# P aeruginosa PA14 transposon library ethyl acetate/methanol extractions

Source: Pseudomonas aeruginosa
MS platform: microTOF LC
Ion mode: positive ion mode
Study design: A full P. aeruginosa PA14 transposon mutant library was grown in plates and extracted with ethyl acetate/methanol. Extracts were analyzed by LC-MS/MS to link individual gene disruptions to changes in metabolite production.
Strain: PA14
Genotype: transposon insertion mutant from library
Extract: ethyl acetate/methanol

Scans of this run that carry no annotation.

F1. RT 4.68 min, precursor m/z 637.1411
strong (>30%): 260.1628 261.1642 276.9342 294.9388 536.0861
medium (5-30%): 139.1075 146.0326 148.0266 175.0625 176.0577 210.0505 211.0864 274.9277 277.9309 281.1453 289.0052 290.0100 291.0057 292.9481 295.9504 296.9255 298.1973 307.0185 310.1697 326.1771 333.9913 406.8242 407.8148 459.1057 492.1136 493.1247 534.0880 537.0906 538.1093 559.1598 560.1793

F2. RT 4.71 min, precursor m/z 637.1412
strong (>30%): 260.1628 276.9240 294.9381 536.0803
medium (5-30%): 125.8760 157.1213 175.0565 175.1280 189.0856 191.9714 217.7872 234.8723 245.0517 258.1538 259.1624 261.1592 263.1137 272.9607 278.9044 287.1072 289.0051 290.0090 292.9363 295.9332 307.0162 310.1825 324.2448 333.9774 361.0198 429.1704 459.1100 487.7307 492.1124 534.0915 537.0987 564.8127

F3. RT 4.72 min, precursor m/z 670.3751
strong (>30%): 315.1003 381.2605 503.2471
medium (5-30%): 83.0505 88.1043 116.9856 147.0583 153.1207 171.1443 185.0108 203.0240 211.1267 221.0285 222.0788 245.0360 281.1764 287.1024 289.1955 299.1216 329.1759 331.1390 345.1628 349.1234 373.2202 391.1757 399.2856 409.1581 415.2355 440.4546 447.1821 520.2087 527.3164 537.2205 543.5959 561.2801 606.0145

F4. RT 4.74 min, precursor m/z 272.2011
strong (>30%): 159.0676 175.0614 270.1868 272.2007
medium (5-30%): 146.0623 147.0656 168.0820 172.0752 184.0733 185.0823 186.0625 188.0697 198.0886
weak (<5%): 118.0636 120.0736 145.0480 154.0656 157.9907 158.0548 160.0678 162.0949 170.0538 173.0837 174.0585 185.1969 189.0770 194.9059 200.0997 201.0763 202.0808 214.1250 225.1194 228.1035 230.1006 231.7569 232.9228

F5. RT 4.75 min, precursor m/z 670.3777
strong (>30%): 315.1064 381.2632 503.2425 527.3082
medium (5-30%): 85.0314 97.0615 109.0989 143.0742 147.0662 172.1465 185.0102 191.0244 203.0252 209.0903 211.1322 245.0353 246.0407 263.0369 274.1820 287.1234 294.9474 299.1219 304.1144 317.1272 330.1368 331.1305 333.1013 337.1457 344.1572 354.1738 357.1860 409.1699 433.1759 504.2401 528.3190 537.2199

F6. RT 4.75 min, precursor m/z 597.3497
strong (>30%): 298.2173
medium (5-30%): 296.2009 299.2225 300.2267 314.2125
weak (<5%): 159.0701 172.0712 173.0928 181.0996 209.0320 245.1018 264.0660 267.0055 268.0480 271.1249 281.1295 289.2174 297.1931 298.1131 302.2206 305.1156 313.2020 384.9606 472.9515 543.2695 561.3054

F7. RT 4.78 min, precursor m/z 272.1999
strong (>30%): 159.0688 270.1841 272.2003
medium (5-30%): 146.0617 147.0668 168.0808 172.0743 175.0633 184.0773 185.0817 186.0644 188.0659
weak (<5%): 129.0787 130.0760 131.0486 144.0444 145.0406 160.0648 162.0466 173.0803 174.0639 176.0720 187.0665 191.9720 197.0900 198.0871 200.1025 211.8000 214.0965 222.0129 227.9885 232.8455 270.0979 270.3389

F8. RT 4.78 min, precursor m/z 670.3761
strong (>30%): 315.0977 381.2600 503.2420 527.3232
medium (5-30%): 83.0522 129.0570 173.0093 177.0016 186.0136 195.0665 203.0938 211.1141 217.1205 221.0263 263.0266 263.1031 269.1036 276.1126 298.2146 299.0674 303.0933 305.1322 331.1110 333.1177 335.1363 345.1638 357.1950 391.0760 397.2261 410.1806 427.1801 519.2144 534.4520 537.2073 538.2147 561.2800

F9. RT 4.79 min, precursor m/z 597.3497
strong (>30%): 298.2141 314.2125
medium (5-30%): 185.0152 191.0106 221.0864 237.0270 263.1265 266.0487 284.1995 286.2070 296.1951 299.2210 311.1695 312.2218 331.1110 397.7217 409.1716
weak (<5%): 67.0573 155.0644 157.0710 168.1395 185.0759 186.0831 206.0145 227.0175 263.0536 287.1143 288.1783 333.9937 349.1471 362.0753 401.1741 429.1849 550.5898 562.2946 595.3777

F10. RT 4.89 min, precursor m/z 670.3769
strong (>30%): 171.1361 263.0385 315.1066 381.2626 503.2488 527.3184
medium (5-30%): 85.0284 129.0567 139.0395 153.1274 185.0107 195.0216 203.0218 209.0811 211.1290 245.0278 245.1063 257.0755 263.1120 273.1649 281.1246 295.1524 299.1280 305.1240 317.1298 329.1205 330.1252 333.1226 357.1810 391.1595 409.1765 415.2250 519.2153 537.2251 555.2434 561.3007

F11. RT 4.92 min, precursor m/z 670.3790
strong (>30%): 171.0612 185.0152 263.0467 315.1041 381.2585 409.1707 503.2501 527.3210
medium (5-30%): 71.0516 85.0296 129.0524 135.1145 153.1258 169.0430 171.1329 173.0099 191.0246 201.0042 203.0226 209.0814 211.1308 221.0283 221.1020 245.0309 263.1178 269.1028 305.1191 317.1301 329.1339 331.1459 333.1170 357.1796 391.1456 537.2200 538.2252 561.2964

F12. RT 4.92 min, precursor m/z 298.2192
strong (>30%): 159.0679 298.2184
medium (5-30%): 172.0750 173.0795 175.0643 184.0759 185.0819 186.0883 198.0937 210.0882 296.2034
weak (<5%): 104.0527 134.9442 145.0559 147.0046 158.0611 160.0701 168.0827 174.0672 176.0744 177.0314 182.1048 183.0728 187.0877 188.0808 196.0647 199.0901 200.1068 211.1004 212.1061 214.1346 223.8495 240.2269 244.9724 265.1551 282.2790
